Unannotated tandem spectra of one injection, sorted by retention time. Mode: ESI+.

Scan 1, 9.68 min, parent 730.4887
# DOMINANT
74.0970,183.1623
# MINOR
147.1857,185.1593
# TRACE
292.2294

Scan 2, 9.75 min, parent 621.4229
# DOMINANT
74.0970
# MAJOR
183.1624
# MINOR
147.1858,185.1593

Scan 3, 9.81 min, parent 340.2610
# DOMINANT
74.0970
# MAJOR
98.9846
# MINOR
57.0705
# TRACE
155.0466,216.9659

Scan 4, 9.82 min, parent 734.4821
# DOMINANT
74.0970
# MAJOR
183.1624,185.1589
# MINOR
147.1862
# TRACE
303.3378

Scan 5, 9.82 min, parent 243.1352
# DOMINANT
243.1366
# MINOR
197.1319
# TRACE
81.0702,123.0441,157.1015,163.1483,169.1019,173.0952,183.1165,225.1273

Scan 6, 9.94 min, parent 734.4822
# DOMINANT
74.0970
# MAJOR
183.1620,185.1592
# TRACE
147.1855

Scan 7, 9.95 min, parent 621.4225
# DOMINANT
74.0971
# MAJOR
183.1623
# MINOR
185.1595
# TRACE
147.1856

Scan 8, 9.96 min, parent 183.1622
# DOMINANT
74.0971
# MAJOR
113.9639
# MINOR
56.9430,57.0706,72.9378,90.9483,131.9745,137.0018,141.9585,159.9692

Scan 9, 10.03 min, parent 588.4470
# DOMINANT
74.0971
# MINOR
57.0706
# TRACE
50.9382,80.9483,109.8591,176.0508,303.3120,459.3258

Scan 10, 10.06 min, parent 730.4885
# DOMINANT
74.0970,183.1623
# MINOR
147.1855,185.1595
# TRACE
292.2294

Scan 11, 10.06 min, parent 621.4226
# DOMINANT
74.0970
# MAJOR
183.1623
# MINOR
147.1857,185.1592
# TRACE
217.8760

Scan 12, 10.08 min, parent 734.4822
# DOMINANT
74.0970
# MAJOR
183.1622,185.1592
# MINOR
147.1850
# TRACE
294.2255

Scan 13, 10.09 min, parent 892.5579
# DOMINANT
74.0971,183.1623
# MINOR
147.1857,185.1591,292.2279,401.2941,403.2902
# TRACE
97.0591,303.3354,475.9344

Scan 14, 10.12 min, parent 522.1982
# DOMINANT
74.0971
# MINOR
57.0705,218.8046,218.8301
# TRACE
114.9077,303.3339

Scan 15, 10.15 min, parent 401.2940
# DOMINANT
74.0970
# MINOR
183.1624
# TRACE
343.1327

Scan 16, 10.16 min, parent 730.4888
# DOMINANT
74.0970,183.1623
# MINOR
147.1856,185.1594
# TRACE
217.0000,292.2282

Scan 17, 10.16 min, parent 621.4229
# DOMINANT
74.0971
# MAJOR
183.1624
# MINOR
185.1592
# TRACE
147.1855

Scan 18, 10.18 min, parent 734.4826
# DOMINANT
74.0971
# MAJOR
183.1623,185.1593
# MINOR
147.1854

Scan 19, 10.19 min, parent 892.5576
# DOMINANT
183.1622
# MAJOR
74.0971
# MINOR
147.1857,185.1595,292.2294,401.2948,403.2914
# TRACE
377.4346,636.9414,831.6844

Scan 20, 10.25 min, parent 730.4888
# DOMINANT
74.0970,183.1622
# MINOR
147.1856,185.1591
# TRACE
219.1504,292.2279

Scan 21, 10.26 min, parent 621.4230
# DOMINANT
74.0970
# MAJOR
183.1623
# MINOR
147.1856,185.1594

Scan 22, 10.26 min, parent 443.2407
# DOMINANT
315.1197
# MAJOR
74.0971,217.1050,443.2401
# MINOR
80.9484
# TRACE
54.0009,71.8967,82.9373,269.0261,291.0925

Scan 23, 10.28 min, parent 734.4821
# DOMINANT
74.0971
# MAJOR
183.1624,185.1592
# MINOR
147.1860

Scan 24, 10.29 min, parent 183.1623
# DOMINANT
74.0970
# MAJOR
113.9639
# MINOR
57.0706,72.9377,90.9482,131.9744,141.9583,159.9689
# TRACE
56.9429,137.0019

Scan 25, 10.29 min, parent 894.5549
# DOMINANT
74.0970,183.1622
# MAJOR
185.1593
# MINOR
147.1852,217.1094,401.2956,403.2916
# TRACE
292.2283,294.2250,303.3252

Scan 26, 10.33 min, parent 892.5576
# DOMINANT
183.1625
# MAJOR
74.0970
# MINOR
147.1860,185.1595,401.2954,403.2904
# TRACE
220.1960,220.2207,292.2285,303.3251

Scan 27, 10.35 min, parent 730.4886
# DOMINANT
74.0970,183.1623
# MINOR
147.1858,185.1593
# TRACE
216.9883,217.0148,292.2291

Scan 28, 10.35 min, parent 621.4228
# DOMINANT
74.0970
# MAJOR
183.1623
# MINOR
147.1856,185.1595

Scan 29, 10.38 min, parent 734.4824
# DOMINANT
74.0970
# MAJOR
183.1622,185.1593
# MINOR
147.1856
# TRACE
75.1003

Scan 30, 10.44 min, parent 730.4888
# DOMINANT
74.0970,183.1623
# MINOR
147.1857,185.1595
# TRACE
217.0180,292.2295

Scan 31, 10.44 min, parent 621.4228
# DOMINANT
74.0970
# MAJOR
183.1624
# MINOR
147.1858,185.1597
# TRACE
218.9110

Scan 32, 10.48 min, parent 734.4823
# DOMINANT
74.0970
# MAJOR
183.1621,185.1595
# MINOR
147.1854,217.8368

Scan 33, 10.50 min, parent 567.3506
# DOMINANT
567.3507
# MAJOR
439.2300
# MINOR
74.0971,169.0473,183.0631
# TRACE
63.0375,69.0706,279.1571,293.1733,297.1678

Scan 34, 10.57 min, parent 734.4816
# DOMINANT
74.0970
# MAJOR
183.1623,185.1594
# MINOR
147.1857
# TRACE
75.1004,294.2244

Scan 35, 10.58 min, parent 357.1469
# DOMINANT
357.1464
# MAJOR
236.1308,314.0411,315.0493
# MINOR
221.1075,299.0179
# TRACE
73.0471,91.0575,263.1552,278.1768

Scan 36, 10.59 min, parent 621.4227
# DOMINANT
74.0971
# MAJOR
183.1623
# MINOR
147.1856,185.1594

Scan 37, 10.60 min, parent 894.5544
# DOMINANT
74.0970,183.1624
# MINOR
147.1857,185.1593,217.9587,401.2939,403.2910
# TRACE
292.2278,294.2252,303.3311

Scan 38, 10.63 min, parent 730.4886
# DOMINANT
74.0971,183.1624
# MINOR
147.1857,185.1594
# TRACE
292.2277

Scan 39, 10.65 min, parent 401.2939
# DOMINANT
74.0970
# MINOR
183.1622

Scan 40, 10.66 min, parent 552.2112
# DOMINANT
74.0970
# MINOR
57.0705
# TRACE
80.9484,419.0667

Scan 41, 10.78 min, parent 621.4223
# DOMINANT
74.0970
# MAJOR
183.1623
# MINOR
147.1857,185.1591

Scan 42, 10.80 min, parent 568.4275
# DOMINANT
74.0970
# MINOR
132.0551,216.9790
# TRACE
57.0706

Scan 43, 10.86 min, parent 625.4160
# DOMINANT
74.0970
# MAJOR
185.1592
# MINOR
183.1622
# TRACE
147.1855,362.2306

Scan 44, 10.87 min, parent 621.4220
# DOMINANT
74.0970
# MAJOR
183.1623
# MINOR
147.1856,185.1593,340.2688,358.2356
# TRACE
322.2587

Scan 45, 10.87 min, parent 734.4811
# DOMINANT
74.0970
# MAJOR
183.1623,185.1593
# TRACE
57.0706,75.1003,147.1857

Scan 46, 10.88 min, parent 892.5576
# DOMINANT
74.0970,183.1622
# MINOR
147.1856,185.1590,401.2927,403.2890
# TRACE
292.2285,345.3719,839.4770

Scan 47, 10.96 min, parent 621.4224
# DOMINANT
74.0970
# MAJOR
183.1623
# MINOR
185.1594
# TRACE
147.1856

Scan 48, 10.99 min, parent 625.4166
# DOMINANT
74.0971
# MAJOR
185.1594
# MINOR
147.1855,183.1623,217.1081
# TRACE
75.1006,303.3258

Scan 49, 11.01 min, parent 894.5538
# DOMINANT
74.0970,183.1623
# MINOR
147.1857,185.1587,303.3424,401.2930,403.2896
# TRACE
89.9185,292.2267,307.2345

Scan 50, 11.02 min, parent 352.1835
# DOMINANT
58.0658
# MAJOR
74.0971
# MINOR
132.0554,134.0524
# TRACE
80.9483,96.0787,303.3333

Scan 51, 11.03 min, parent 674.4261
# DOMINANT
74.0971
# MAJOR
183.1624
# MINOR
185.1590
# TRACE
57.0707,147.1857,303.3280

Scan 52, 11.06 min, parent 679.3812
# DOMINANT
74.0970
# MAJOR
132.0551
# MINOR
134.0520,183.1624,205.1441
# TRACE
96.0787,241.1207,243.1181,350.1866,352.1828

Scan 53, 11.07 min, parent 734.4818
# DOMINANT
74.0970
# MAJOR
183.1624,185.1593
# MINOR
147.1855

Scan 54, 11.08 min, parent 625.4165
# DOMINANT
74.0970
# MINOR
183.1622,185.1596,303.3333
# TRACE
147.1858,224.0745,488.3116

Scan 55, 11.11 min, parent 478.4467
# DOMINANT
74.0970
# MINOR
57.0705

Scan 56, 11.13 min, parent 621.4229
# DOMINANT
74.0971
# MAJOR
183.1624
# MINOR
185.1596
# TRACE
147.1857

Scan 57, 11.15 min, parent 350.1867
# DOMINANT
74.0971
# MAJOR
132.0551
# MINOR
96.0784
# TRACE
80.9485,251.3085

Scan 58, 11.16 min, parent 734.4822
# DOMINANT
74.0971
# MAJOR
183.1623,185.1597
# TRACE
57.0708,147.1854,303.3368

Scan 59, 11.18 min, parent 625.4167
# DOMINANT
74.0971
# MINOR
183.1622,185.1594
# TRACE
75.1004,147.1852,154.1223,171.1491,303.3261

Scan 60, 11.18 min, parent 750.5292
# DOMINANT
74.0971
# MINOR
57.0706

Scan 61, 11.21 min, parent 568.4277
# DOMINANT
74.0970
# MAJOR
182.1541
# MINOR
132.0552,199.1806
# TRACE
57.0706

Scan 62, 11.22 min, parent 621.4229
# DOMINANT
74.0970
# MAJOR
183.1622
# MINOR
147.1859,185.1592

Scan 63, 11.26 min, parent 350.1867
# DOMINANT
74.0971
# MAJOR
132.0552
# MINOR
96.0785
# TRACE
57.0708,80.9481,160.0431,303.3178

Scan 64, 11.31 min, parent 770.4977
# DOMINANT
74.0971
# MINOR
57.0705,218.0295

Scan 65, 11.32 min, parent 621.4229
# DOMINANT
74.0970
# MAJOR
183.1622
# MINOR
185.1591
# TRACE
147.1859,303.3284

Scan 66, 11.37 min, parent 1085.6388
# DOMINANT
1085.6379
# MINOR
169.0473,279.1563,425.2146,445.1827,701.3503
# TRACE
297.1684,555.2941,573.3033,957.5130

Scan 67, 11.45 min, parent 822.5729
# DOMINANT
74.0971
# MINOR
57.0706,217.7831

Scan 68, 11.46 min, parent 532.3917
# DOMINANT
74.0970
# MINOR
57.0705
# TRACE
86.0507,161.1369,303.3167,303.3531,357.1407,487.2360

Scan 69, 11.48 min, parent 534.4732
# DOMINANT
74.0970
# MINOR
218.0408
# TRACE
57.0705

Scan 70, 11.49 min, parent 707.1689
# DOMINANT
707.1700
# MINOR
74.0970
# TRACE
185.2113,196.0787,388.0810

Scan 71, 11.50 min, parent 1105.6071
# DOMINANT
1105.6064
# MAJOR
445.1828
# MINOR
169.0471,977.4855
# TRACE
111.1170,279.1557,555.2913,573.3019,701.3478,721.3201

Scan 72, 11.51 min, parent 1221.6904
# DOMINANT
1221.6893
# MINOR
433.1464,709.2821,965.4506,1093.5717
# TRACE
169.0473,543.2535,581.1613,689.3165,837.4081

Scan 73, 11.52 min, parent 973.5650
# DOMINANT
973.5507
# MINOR
295.1506,571.2878
# TRACE
69.0704,111.1173,185.0429,315.1212,551.1752,591.2571,845.4286

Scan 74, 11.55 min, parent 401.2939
# DOMINANT
74.0971
# MINOR
80.9484,183.1626
# TRACE
90.9771

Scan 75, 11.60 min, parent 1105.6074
# DOMINANT
1105.6088
# MINOR
169.0469,445.1815,555.2927
# TRACE
111.1169,122.8418,279.1593,573.3009,701.3391,977.4815

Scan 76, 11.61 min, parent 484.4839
# DOMINANT
74.0971
# MAJOR
200.2009
# MINOR
57.0706

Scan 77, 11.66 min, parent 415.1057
# DOMINANT
357.1474
# MAJOR
80.9484
# MINOR
303.3210
# TRACE
68.8904,82.9454,118.1072,140.9030,233.0819,301.9859

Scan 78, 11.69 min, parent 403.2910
# DOMINANT
74.0970
# MINOR
80.9483,82.9452
# TRACE
73.0627,147.1860,183.1623,303.3177,319.9601,320.1524,359.7888

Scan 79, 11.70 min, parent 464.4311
# DOMINANT
74.0971
# MINOR
303.3164,357.1468
# TRACE
57.0706,168.1380,200.1639,204.9118

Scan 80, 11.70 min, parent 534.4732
# DOMINANT
74.0971
# MAJOR
218.0956
# TRACE
57.0706,80.9488,509.8647

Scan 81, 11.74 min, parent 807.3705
# DOMINANT
74.0970
# MINOR
57.0705,303.3112,303.3516
# TRACE
85.8837,567.0500

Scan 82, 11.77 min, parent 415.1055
# DOMINANT
357.1469
# MAJOR
80.9486
# MINOR
224.5266
# TRACE
59.7826,74.7805,79.5456,132.7455,226.4692,246.6400,408.5318

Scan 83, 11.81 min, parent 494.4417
# DOMINANT
74.0971
# MINOR
358.1496
# TRACE
57.0706,110.8936,433.7708,470.1259

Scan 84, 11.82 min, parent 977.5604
# DOMINANT
977.5590
# MAJOR
573.3030
# MINOR
169.0470,683.4119
# TRACE
69.0706,111.1172,279.1555,317.1341,445.1843,849.4427

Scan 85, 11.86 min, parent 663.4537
# DOMINANT
495.2659
# MAJOR
327.0780,383.1411,439.2030,551.3291
# MINOR
57.0706
# TRACE
74.0968,439.1385,607.3904

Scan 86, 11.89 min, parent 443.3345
# DOMINANT
443.3345
# MINOR
74.0970,303.3344
# TRACE
64.9054,70.0437,250.1812,283.2232,341.9403

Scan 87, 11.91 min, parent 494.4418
# DOMINANT
74.0971
# MAJOR
217.8357
# MINOR
57.0706,358.1498
# TRACE
109.9341,121.9901,284.1032,303.3249

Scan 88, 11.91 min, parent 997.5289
# DOMINANT
997.5296
# MAJOR
593.2720,869.4108
# MINOR
69.0706,111.1171,317.1355,465.1524
# TRACE
149.0238,171.0051,219.7860

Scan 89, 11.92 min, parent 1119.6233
# DOMINANT
1119.6238
# MINOR
111.1173,169.0472,183.0629,445.1843,459.1987,991.5055
# TRACE
439.2304,555.2943,573.3050

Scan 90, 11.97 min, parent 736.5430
# DOMINANT
74.0970
# MINOR
57.0706,217.1956,495.2675
# TRACE
439.1995,551.3267,607.3867

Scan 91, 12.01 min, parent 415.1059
# DOMINANT
357.1472
# MINOR
80.9486,217.7551
# TRACE
80.9531,82.9454,303.3152,398.1776

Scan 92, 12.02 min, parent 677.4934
# DOMINANT
74.0971
# MINOR
218.8828,357.1464
# TRACE
677.4940

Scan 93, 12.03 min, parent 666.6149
# DOMINANT
186.1490
# MAJOR
154.1227
# MINOR
74.0972
# TRACE
312.2506

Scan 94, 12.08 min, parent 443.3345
# DOMINANT
443.3358
# MINOR
217.8302,217.8564
# TRACE
74.0972,152.8391,158.2018,303.3456,316.1382

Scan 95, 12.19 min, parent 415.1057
# DOMINANT
357.1468
# MINOR
80.9485,218.2643
# TRACE
82.9452,90.9771,303.3299,357.0962

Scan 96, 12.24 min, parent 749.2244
# DOMINANT
749.2245
# MAJOR
614.1315
# MINOR
74.0969,218.7684,357.1462,646.1182
# TRACE
168.2000,277.0952,303.3445,691.2986

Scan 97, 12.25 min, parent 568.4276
# DOMINANT
74.0971
# MINOR
90.9770,303.3473
# TRACE
57.0707,296.0923,303.3123

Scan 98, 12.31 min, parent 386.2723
# DOMINANT
74.0970
# MINOR
57.0706,218.0687
# TRACE
218.0431

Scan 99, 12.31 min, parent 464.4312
# DOMINANT
74.0970
# MINOR
57.0706,357.1483
# TRACE
272.0420,321.8466,411.1327

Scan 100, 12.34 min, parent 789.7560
# DOMINANT
154.1226,171.1492
# MINOR
435.3940
# TRACE
74.0970,109.1014,303.3157,418.3664

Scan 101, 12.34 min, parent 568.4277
# DOMINANT
74.0970
# MINOR
217.0423,217.0694,303.3229
# TRACE
90.9771,109.0342,166.8348,215.0812,228.8501,466.0929

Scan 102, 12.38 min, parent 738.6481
# DOMINANT
457.3765,738.6489
# MINOR
74.0970
# TRACE
150.8920,222.9050,272.2051,376.8670,457.3087

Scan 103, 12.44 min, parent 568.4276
# DOMINANT
74.0970
# MINOR
90.9773,303.3365
# TRACE
57.0706,333.0543

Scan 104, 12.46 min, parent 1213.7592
# DOMINANT
1213.7572
# MINOR
169.0469,279.1562,425.2143,1085.6375
# TRACE
216.9391,535.3251,573.3013,681.3797,829.4706

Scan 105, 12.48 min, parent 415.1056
# DOMINANT
357.1469
# MINOR
80.9483,219.9701
# TRACE
82.9455,303.3357,398.1711

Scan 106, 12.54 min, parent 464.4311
# DOMINANT
74.0970
# MINOR
357.1469
# TRACE
80.9958,303.3143

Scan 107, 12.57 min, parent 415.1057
# DOMINANT
357.1470
# MAJOR
216.9411
# MINOR
80.9483
# TRACE
82.9453,303.3145,398.1731

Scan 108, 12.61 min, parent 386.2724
# DOMINANT
74.0970
# MINOR
57.0704,223.9723

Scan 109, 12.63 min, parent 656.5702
# DOMINANT
656.5698
# MAJOR
375.2969
# MINOR
303.3370,457.3784
# TRACE
59.0664,72.9503,74.0968,79.9579,94.8922,563.9160

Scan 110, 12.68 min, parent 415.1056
# DOMINANT
357.1471
# MINOR
80.9484,303.3371
# TRACE
82.9453,91.0574,344.9770,357.0968

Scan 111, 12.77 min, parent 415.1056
# DOMINANT
357.1469
# MINOR
80.9483,219.7854
# TRACE
82.9453

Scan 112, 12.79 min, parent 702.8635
# DOMINANT
226.9517
# MAJOR
90.9772,158.9643
# MINOR
371.1623
# TRACE
65.9253,89.0602,108.9726,198.2484,435.3192,472.7576

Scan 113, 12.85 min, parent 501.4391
# DOMINANT
501.4381
# MAJOR
217.1997
# TRACE
64.0867,74.0969,197.1708,303.3276

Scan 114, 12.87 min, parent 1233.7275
# DOMINANT
1233.7291
# MINOR
169.0472,445.1847,573.3042
# TRACE
111.1169,137.0762,279.1574,683.4169,829.4705,1105.6116

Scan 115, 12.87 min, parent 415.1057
# DOMINANT
357.1472
# MINOR
80.9483
# TRACE
82.9455,303.3358

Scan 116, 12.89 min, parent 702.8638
# DOMINANT
226.9516
# MAJOR
90.9771,158.9641
# MINOR
371.1630
# TRACE
74.0970,129.9870,226.9280,234.1741,435.7440

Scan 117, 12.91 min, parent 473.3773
# DOMINANT
74.0970
# MINOR
357.1476
# TRACE
57.0707,80.9483

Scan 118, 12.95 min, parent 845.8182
# DOMINANT
210.1853
# MINOR
74.0972,227.2119
# TRACE
474.4280,491.4539

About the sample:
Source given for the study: environmental samples
Instrument: Q Exactive
Setting: CTD cast seawater
Method: LC-MS/MS positive mode, Q Exactive
Material: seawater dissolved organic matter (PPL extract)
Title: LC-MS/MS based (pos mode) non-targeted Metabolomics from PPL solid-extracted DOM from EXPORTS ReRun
